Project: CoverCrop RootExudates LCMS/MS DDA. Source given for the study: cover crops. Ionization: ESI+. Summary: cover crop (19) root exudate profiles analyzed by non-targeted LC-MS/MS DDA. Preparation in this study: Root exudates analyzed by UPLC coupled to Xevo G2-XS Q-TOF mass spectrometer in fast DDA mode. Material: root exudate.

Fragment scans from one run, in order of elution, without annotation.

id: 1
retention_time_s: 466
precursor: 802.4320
mzs: [670.395, 388.215, 671.395, 802.443, 152.070, 389.219, 763.409, 671.423, 134.057, 653.384, 237.149, 389.207, 634.382]
intensities: [100, 45, 29, 19, 16, 10, 9, 8, 7, 3, 3, 3, 3]

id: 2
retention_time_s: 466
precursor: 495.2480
mzs: [387.217, 388.217, 152.111, 267.121, 192.107, 219.110, 357.217, 227.067, 281.144, 437.234, 138.097, 387.374, 379.135, 303.222, 414.162, 341.079, 117.076, 261.149, 425.088, 435.242, 477.268, 477.361, 283.250, 297.102, 297.188, 353.162, 443.303, 455.123, 103.076, 216.913, 259.106, 376.321, 472.957, 95.083, 395.185, 455.309]
intensities: [100, 24, 24, 14, 14, 13, 11, 11, 10, 10, 9, 9, 8, 8, 8, 8, 7, 7, 7, 7, 7, 7, 6, 6, 6, 6, 6, 6, 6, 6, 6, 6, 6, 6, 6, 6]

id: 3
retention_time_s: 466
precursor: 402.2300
mzs: [134.060, 320.192, 285.161, 135.072, 134.050, 367.211, 264.182, 155.076, 110.106, 116.055, 197.137, 152.064, 91.058, 384.208, 261.146, 273.124, 173.135, 269.117, 374.264, 235.055, 242.161, 276.195, 155.091, 95.056, 237.119, 320.210, 384.265, 191.100, 205.086, 213.120, 237.143, 301.828, 305.224, 253.199, 358.157, 263.077]
intensities: [100, 41, 24, 22, 19, 16, 16, 15, 14, 13, 12, 11, 11, 10, 10, 9, 8, 8, 8, 7, 7, 7, 7, 7, 7, 7, 7, 6, 6, 6, 6, 6, 6, 6, 6, 6]

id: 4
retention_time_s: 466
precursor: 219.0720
mzs: [203.142, 130.078, 160.091, 128.060, 161.136, 176.084, 132.099, 148.050, 205.096, 143.080, 145.064, 133.095, 119.085, 93.066, 159.081, 159.113, 201.042, 107.093, 121.100, 131.095, 77.038, 141.008, 148.088, 150.062, 115.053, 147.079, 171.128, 145.072, 147.121, 119.090, 175.069, 204.097, 93.055, 145.098, 161.062, 163.121]
intensities: [100, 40, 29, 26, 26, 25, 24, 24, 24, 21, 19, 18, 17, 17, 16, 15, 14, 13, 12, 12, 12, 11, 11, 11, 11, 11, 10, 10, 10, 8, 8, 8, 7, 7, 7, 7]

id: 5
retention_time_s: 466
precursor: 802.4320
mzs: [670.395, 671.399, 388.216, 802.432, 152.070, 389.208, 134.061, 389.226, 712.410, 652.406, 635.386, 652.379, 672.392, 237.148]
intensities: [100, 47, 33, 14, 14, 6, 6, 5, 4, 4, 4, 3, 3, 3]

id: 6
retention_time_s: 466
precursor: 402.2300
mzs: [134.063, 134.056, 116.053, 321.200, 236.228, 361.197, 152.071, 147.128, 152.083, 315.301, 135.071, 320.176, 262.968, 248.178, 176.104, 112.112, 302.889, 114.986, 320.197, 81.068, 348.224, 111.030, 233.108, 200.032, 259.106, 361.224, 317.206, 320.215, 227.108, 250.159, 260.044, 195.030, 288.155, 159.116, 194.039, 212.147]
intensities: [100, 63, 24, 20, 18, 17, 16, 13, 12, 11, 10, 10, 9, 8, 8, 8, 8, 7, 7, 7, 7, 7, 7, 6, 6, 6, 6, 6, 6, 6, 6, 6, 6, 5, 5, 5]

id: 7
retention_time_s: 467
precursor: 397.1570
mzs: [357.206, 110.033, 209.085, 357.170, 211.093, 110.039]
intensities: [100, 11, 4, 3, 3, 3]

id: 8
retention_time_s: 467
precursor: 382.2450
mzs: [341.210, 231.150, 341.224, 342.212, 341.114, 193.128, 295.153, 155.008, 301.114, 341.173, 249.120, 188.110, 300.204, 195.091, 205.003, 219.020, 285.207, 295.698, 218.140, 268.176, 221.134, 323.239, 100.071, 193.073, 215.144, 354.274, 154.121, 226.138, 237.117, 301.093, 321.076, 170.130, 294.079, 327.153, 340.853, 135.047]
intensities: [100, 42, 38, 37, 34, 26, 25, 23, 22, 22, 22, 21, 21, 21, 20, 17, 16, 16, 16, 16, 15, 15, 14, 14, 14, 14, 13, 13, 13, 13, 13, 12, 12, 12, 12, 12]

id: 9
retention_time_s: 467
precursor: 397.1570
mzs: [357.205, 317.207, 317.225, 210.084, 299.202, 208.047, 213.133, 359.127, 110.042, 239.058, 111.034, 351.191, 357.229, 123.042, 211.096, 186.066, 299.187, 356.233, 251.117, 318.224, 357.175, 181.065, 325.194, 161.056, 303.199, 318.212, 177.097, 315.243, 177.089, 263.187, 358.198, 189.126, 110.036, 283.137]
intensities: [100, 24, 18, 11, 10, 9, 8, 7, 7, 7, 7, 7, 6, 6, 6, 6, 6, 6, 5, 4, 4, 4, 4, 4, 4, 4, 4, 4, 3, 3, 3, 3, 3, 3]

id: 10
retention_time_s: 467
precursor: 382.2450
mzs: [341.209, 342.212, 341.225, 119.087, 259.170, 298.077, 282.119, 343.224, 153.014, 214.104, 354.290, 167.034, 173.129, 147.082, 305.179, 298.158, 185.134, 224.053, 278.154, 300.210, 365.180, 365.198, 199.104, 231.124, 142.164, 236.167, 253.101, 274.257, 318.062, 346.123, 301.104, 345.255, 357.285, 110.105, 135.082, 137.062]
intensities: [100, 38, 30, 10, 9, 8, 6, 6, 4, 4, 4, 4, 4, 4, 4, 4, 4, 4, 4, 4, 4, 4, 3, 3, 3, 3, 3, 3, 3, 3, 3, 3, 3, 3, 3, 3]

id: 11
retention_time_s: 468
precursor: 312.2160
mzs: [166.160, 194.155, 149.134, 225.113, 285.134, 93.069, 167.161, 107.088, 121.098, 100.113, 83.085, 167.175, 110.098]
intensities: [100, 45, 18, 11, 9, 6, 6, 5, 5, 4, 3, 3, 3]

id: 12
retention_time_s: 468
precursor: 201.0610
mzs: [155.085, 129.070, 153.069, 115.055, 128.061, 154.076, 142.080, 153.078, 127.054, 128.067, 141.071, 156.090, 154.085, 91.054, 91.059, 77.037, 116.061, 152.061, 79.058, 130.076]
intensities: [100, 72, 65, 51, 48, 43, 25, 21, 20, 19, 14, 14, 10, 8, 8, 6, 4, 3, 3, 3]

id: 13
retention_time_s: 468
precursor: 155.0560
mzs: [127.055, 128.062, 153.071, 115.057, 129.071, 128.069, 152.058, 152.067, 115.050, 116.057, 130.071, 99.088, 117.064, 77.038, 101.042, 78.046, 89.038]
intensities: [100, 83, 81, 70, 45, 24, 22, 20, 15, 7, 6, 6, 5, 5, 4, 4, 4]

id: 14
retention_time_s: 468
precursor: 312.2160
mzs: [166.160, 194.155, 285.135, 225.106, 149.129, 167.160, 149.139, 83.085, 253.106, 121.099, 98.098, 81.071, 95.088, 100.112, 93.069, 294.230, 209.119, 121.108]
intensities: [100, 47, 15, 10, 8, 8, 8, 6, 6, 6, 6, 5, 5, 5, 4, 4, 3, 3]

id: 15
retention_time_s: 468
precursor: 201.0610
mzs: [155.086, 153.070, 129.070, 128.064, 115.055, 154.076, 142.078, 127.058, 91.056, 127.052, 154.084, 141.071, 77.039, 156.089, 156.099, 152.067, 165.073, 91.050, 117.069, 119.024, 158.074]
intensities: [100, 67, 64, 41, 37, 29, 18, 14, 11, 10, 9, 9, 7, 6, 6, 5, 5, 4, 4, 4, 3]

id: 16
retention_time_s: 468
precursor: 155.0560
mzs: [115.055, 127.054, 128.060, 153.067, 152.063, 153.075, 129.073, 129.065, 77.042, 126.046, 77.037, 151.062, 101.043, 129.058, 102.055, 72.942]
intensities: [100, 86, 80, 50, 47, 28, 25, 12, 8, 6, 6, 6, 5, 5, 5, 4]

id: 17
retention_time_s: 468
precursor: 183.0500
mzs: [153.070, 154.080, 127.059, 128.063, 155.087, 165.073, 97.969, 153.081, 129.071, 127.050, 115.054, 168.057, 128.057, 165.064, 100.956, 152.061, 168.095, 141.072, 100.961, 116.055, 56.949, 115.039, 97.976, 125.000, 67.053, 100.937, 142.074, 102.043, 133.088, 141.979, 126.051, 130.076, 51.022, 110.019]
intensities: [100, 74, 66, 58, 56, 54, 51, 49, 37, 36, 36, 34, 24, 21, 21, 15, 14, 12, 11, 11, 8, 8, 7, 6, 6, 6, 6, 6, 6, 6, 5, 5, 5, 5]

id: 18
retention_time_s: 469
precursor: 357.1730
mzs: [205.094, 107.054, 113.012, 177.092, 277.090, 109.101, 340.239, 137.111, 105.852, 214.070, 256.877, 237.081, 339.220, 169.104, 105.031, 107.085, 142.159, 159.115, 221.160, 133.099, 147.116, 170.100, 202.058, 308.304, 317.022, 179.104, 242.088, 276.230, 293.252, 298.134, 312.151, 354.988, 171.116, 137.053, 173.055, 177.100]
intensities: [100, 86, 73, 69, 65, 58, 57, 56, 32, 31, 31, 30, 30, 28, 26, 25, 25, 25, 25, 24, 24, 24, 24, 24, 24, 23, 23, 22, 22, 22, 22, 22, 21, 20, 20, 20]

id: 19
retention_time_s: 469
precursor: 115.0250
mzs: [89.040, 89.045, 63.024, 93.016, 90.045, 65.038]
intensities: [100, 39, 31, 12, 12, 8]

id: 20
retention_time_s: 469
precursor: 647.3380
mzs: [329.136, 330.140, 607.334, 647.337, 341.208, 568.865]
intensities: [100, 12, 10, 10, 8, 4]

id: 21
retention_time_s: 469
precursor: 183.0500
mzs: [153.072, 155.082, 115.054, 129.072, 154.075, 97.969, 128.061, 127.062, 127.055, 169.065, 168.056, 140.059, 155.098, 167.092, 165.078, 152.066, 142.068, 142.078, 115.063, 116.058, 115.046, 139.060, 100.931, 165.066, 100.963, 129.081, 141.065, 168.062, 98.973, 99.934, 101.945, 101.959, 116.065, 100.955, 128.074, 169.055]
intensities: [100, 53, 39, 35, 34, 33, 30, 27, 25, 24, 21, 18, 17, 15, 14, 14, 12, 11, 11, 11, 10, 9, 8, 8, 8, 8, 8, 7, 7, 7, 7, 7, 7, 6, 6, 6]

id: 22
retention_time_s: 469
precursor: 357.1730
mzs: [177.100, 275.149, 177.091, 177.085, 189.027, 265.101, 78.042, 143.987, 341.130, 277.083, 147.077, 114.969, 192.996, 150.054, 258.245, 105.067, 127.110, 269.112, 163.152, 183.967, 233.111, 340.294, 250.108, 136.079, 168.974, 339.127, 239.130, 258.991, 313.210, 69.071, 223.131, 229.067, 255.171, 281.191, 339.193]
intensities: [100, 80, 74, 58, 53, 45, 41, 41, 40, 38, 37, 35, 35, 33, 33, 32, 32, 32, 29, 29, 29, 29, 28, 27, 27, 27, 25, 25, 25, 24, 24, 24, 24, 24, 24]

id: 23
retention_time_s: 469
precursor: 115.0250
mzs: [89.038, 89.045, 91.018, 74.016, 75.007, 87.015, 62.013, 88.027, 64.028]
intensities: [100, 44, 17, 17, 10, 10, 9, 8, 7]

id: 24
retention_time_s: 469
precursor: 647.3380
mzs: [329.137, 341.212, 647.342, 330.131, 606.307, 329.159, 607.331, 330.143, 607.271, 99.987, 606.395, 627.321, 312.219, 641.375, 396.158, 606.269]
intensities: [100, 15, 14, 11, 8, 7, 7, 4, 4, 4, 3, 3, 3, 3, 3, 3]

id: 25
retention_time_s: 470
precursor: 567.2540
mzs: [295.132, 296.130, 497.709, 296.142]
intensities: [100, 6, 5, 3]

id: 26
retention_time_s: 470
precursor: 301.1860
mzs: [259.205, 109.104, 135.087, 123.123, 123.115, 117.071, 145.064, 119.088, 157.109, 260.224, 203.150, 260.207, 171.117, 151.113, 91.056, 175.114, 107.089, 135.079, 79.057, 137.092, 164.084, 107.084, 195.121, 116.062, 143.090, 121.067, 131.087, 175.151, 147.120, 172.124, 177.167, 95.087, 160.081, 173.130, 265.196, 240.277]
intensities: [100, 45, 44, 40, 40, 30, 29, 29, 26, 23, 22, 19, 17, 17, 16, 16, 16, 16, 15, 15, 14, 14, 13, 13, 13, 13, 13, 13, 12, 11, 10, 10, 10, 10, 10, 9]

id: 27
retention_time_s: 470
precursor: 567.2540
mzs: [295.133, 296.137, 287.221]
intensities: [100, 11, 3]

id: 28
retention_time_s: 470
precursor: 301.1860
mzs: [135.081, 259.208, 163.073, 123.120, 109.102, 107.054, 240.266, 109.108, 203.161, 171.111, 189.128, 137.092, 187.088, 283.186, 122.113, 175.117, 201.136, 187.153, 105.068, 133.107, 137.102, 157.098, 283.218, 141.080, 171.119, 231.212, 220.041, 173.139, 91.058, 95.090, 213.122, 116.059, 145.066, 157.106, 178.103, 125.050]
intensities: [100, 98, 63, 55, 50, 44, 39, 38, 36, 36, 35, 33, 31, 31, 30, 30, 30, 29, 29, 29, 29, 28, 27, 26, 26, 26, 24, 23, 22, 22, 22, 22, 20, 20, 20, 20]

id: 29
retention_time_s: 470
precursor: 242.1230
mzs: [200.108, 224.148, 186.093, 212.104, 95.085, 209.121, 201.108, 172.111, 213.119, 137.127, 227.139, 155.085, 123.120, 180.080, 208.113, 182.108, 196.126, 194.111, 109.100, 97.104, 158.098, 160.119, 198.084, 129.071, 225.123, 175.082, 199.143, 142.081, 209.132, 95.093, 118.045, 171.102, 77.040, 130.076, 197.051, 121.106]
intensities: [100, 38, 34, 23, 18, 16, 14, 13, 12, 11, 11, 9, 9, 8, 7, 6, 6, 6, 6, 5, 5, 5, 5, 5, 5, 5, 4, 4, 4, 4, 4, 4, 3, 3, 3, 3]

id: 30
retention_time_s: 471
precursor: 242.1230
mzs: [186.093, 200.111, 209.125, 213.118, 224.143, 212.113, 95.084, 185.065, 182.107, 155.087, 81.070, 105.029, 91.053, 201.109, 212.098, 128.060, 228.143, 183.126, 77.045, 149.130, 91.058, 167.084, 146.105, 148.098, 227.133, 183.077, 146.070, 198.138, 105.041, 213.105, 117.073, 165.066, 214.995, 137.094, 182.073, 185.122]
intensities: [100, 73, 44, 20, 19, 16, 15, 14, 13, 13, 12, 12, 11, 11, 11, 10, 10, 10, 9, 9, 9, 9, 8, 8, 7, 7, 7, 7, 6, 6, 6, 6, 6, 6, 6, 6]

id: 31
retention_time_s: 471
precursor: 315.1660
mzs: [313.180, 227.107, 267.176, 219.102, 241.124, 211.114, 225.128, 123.118, 213.093, 177.054, 201.091, 203.105, 197.097, 229.119, 268.182, 199.112, 215.102, 285.194, 231.101, 169.109, 197.105, 285.182]
intensities: [100, 63, 35, 34, 18, 17, 12, 10, 10, 10, 9, 8, 7, 7, 7, 7, 6, 6, 5, 5, 4, 4]

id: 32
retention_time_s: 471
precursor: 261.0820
mzs: [105.035, 159.045, 155.085, 129.072, 131.049, 156.086, 103.056, 77.038, 129.066, 115.059, 91.054, 153.071, 160.058, 154.079, 157.103, 183.085, 130.073, 187.079, 232.112, 201.096, 142.077, 128.073, 141.071, 145.062, 183.075, 158.116, 128.059, 145.102, 160.044, 92.062, 159.080, 173.097, 173.105, 153.080, 104.059, 174.097]
intensities: [100, 96, 74, 29, 28, 15, 11, 10, 9, 9, 9, 9, 7, 7, 7, 6, 6, 5, 5, 5, 4, 4, 4, 4, 4, 4, 4, 4, 4, 3, 3, 3, 3, 3, 3, 3]

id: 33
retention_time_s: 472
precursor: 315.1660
mzs: [313.179, 227.107, 267.175, 219.104, 225.130, 241.122, 211.115, 297.189, 229.123, 201.095, 255.147, 197.104, 177.057, 189.092, 285.192, 199.112, 215.103, 203.110, 203.100, 123.117, 201.085, 255.133]
intensities: [100, 75, 36, 32, 20, 13, 12, 11, 11, 10, 7, 7, 7, 7, 6, 6, 6, 6, 5, 5, 5, 5]

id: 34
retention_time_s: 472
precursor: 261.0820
mzs: [159.045, 155.086, 105.034, 131.047, 153.071, 129.069, 183.079, 156.088, 160.048, 129.077, 157.101, 232.117, 128.062, 131.054, 115.052, 183.087, 165.070, 103.056, 154.081, 246.127, 91.060, 91.053, 142.077, 188.111, 232.107, 247.140, 145.069]
intensities: [100, 73, 49, 16, 14, 13, 11, 9, 8, 7, 7, 6, 6, 6, 5, 5, 5, 5, 5, 4, 4, 4, 4, 4, 3, 3, 3]

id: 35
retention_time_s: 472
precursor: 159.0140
mzs: [77.040, 103.052, 105.040, 103.059, 103.064, 105.032, 115.057, 77.046, 131.050, 91.051, 129.060, 131.093, 77.937, 104.057, 94.065, 144.077, 76.935, 104.051, 127.054, 115.050, 129.075, 144.068, 145.057, 102.044, 116.061, 144.092, 145.083]
intensities: [100, 44, 43, 42, 24, 24, 24, 16, 14, 14, 14, 11, 10, 10, 8, 7, 7, 6, 6, 6, 6, 6, 6, 5, 5, 5, 5]

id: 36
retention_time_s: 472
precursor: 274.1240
mzs: [159.045, 145.007, 105.034, 155.082, 155.093, 130.166, 89.016, 128.144, 157.106, 117.008, 89.022, 145.068, 130.155, 183.082, 77.044, 76.981, 153.076, 142.078, 105.028, 129.073, 123.050, 81.030, 103.061, 91.056, 188.150, 146.011, 171.121, 79.058, 77.037, 79.064, 129.063, 128.063, 145.100, 173.062, 109.099, 143.092]
intensities: [100, 90, 43, 42, 38, 36, 35, 30, 22, 21, 20, 20, 18, 18, 16, 15, 14, 13, 13, 12, 12, 11, 10, 9, 9, 9, 9, 8, 8, 8, 8, 7, 7, 7, 7, 7]

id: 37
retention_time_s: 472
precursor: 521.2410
mzs: [492.232, 453.101, 129.076, 493.268, 481.321, 492.250, 512.257, 480.179, 512.243, 132.036, 387.301, 480.236, 133.084, 440.142, 458.259, 503.313, 272.142, 292.120, 481.205, 157.100, 433.257, 480.274, 367.161, 137.129, 145.098, 186.049, 211.178, 435.156, 485.235, 209.089, 219.070, 275.125, 480.213, 481.266, 482.008, 256.180]
intensities: [100, 88, 72, 65, 61, 53, 48, 36, 35, 34, 32, 31, 25, 25, 25, 25, 24, 24, 24, 22, 22, 22, 20, 18, 18, 18, 18, 18, 18, 17, 17, 17, 17, 17, 17, 16]

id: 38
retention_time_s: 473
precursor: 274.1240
mzs: [105.033, 155.083, 159.043, 145.009, 159.052, 130.158, 145.001, 155.091, 89.015, 129.074, 173.076, 183.081, 53.041, 129.066, 117.011, 91.049, 131.048, 76.980, 131.056, 128.140, 165.069, 130.171, 150.130, 148.111, 173.104, 159.060, 215.187, 69.035, 201.093, 202.069, 128.063, 196.136, 77.049, 128.057, 129.152, 248.158]
intensities: [100, 82, 80, 78, 73, 64, 61, 47, 47, 31, 30, 27, 27, 25, 23, 21, 20, 20, 19, 16, 16, 15, 15, 15, 15, 14, 14, 14, 14, 13, 13, 13, 12, 12, 11, 11]

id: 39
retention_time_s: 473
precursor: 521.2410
mzs: [492.749, 492.245, 481.347, 91.060, 271.117, 118.084, 191.113, 463.229, 217.084, 307.071, 365.236, 485.365, 512.742, 199.134, 493.246, 155.074, 194.087, 440.130, 467.708, 135.086, 250.187, 306.183, 461.214, 260.106, 289.145, 479.300, 164.932, 351.181, 481.288, 481.272, 213.065, 258.102, 475.058, 372.261, 506.282, 137.138]
intensities: [100, 98, 71, 45, 39, 36, 36, 36, 35, 31, 31, 31, 31, 29, 29, 28, 28, 28, 28, 27, 26, 25, 25, 24, 24, 24, 23, 23, 23, 22, 21, 21, 21, 20, 20, 19]

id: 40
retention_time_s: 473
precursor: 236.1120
mzs: [221.122, 220.109, 208.084, 206.107, 222.126, 105.072, 208.112, 231.754, 121.105, 120.084, 109.063, 112.081, 123.128, 155.003, 123.120, 204.091, 206.190, 93.064, 149.097, 179.083, 194.097, 180.094, 222.136]
intensities: [100, 10, 8, 7, 7, 5, 5, 4, 4, 4, 4, 4, 4, 4, 4, 4, 4, 4, 3, 3, 3, 3, 3]
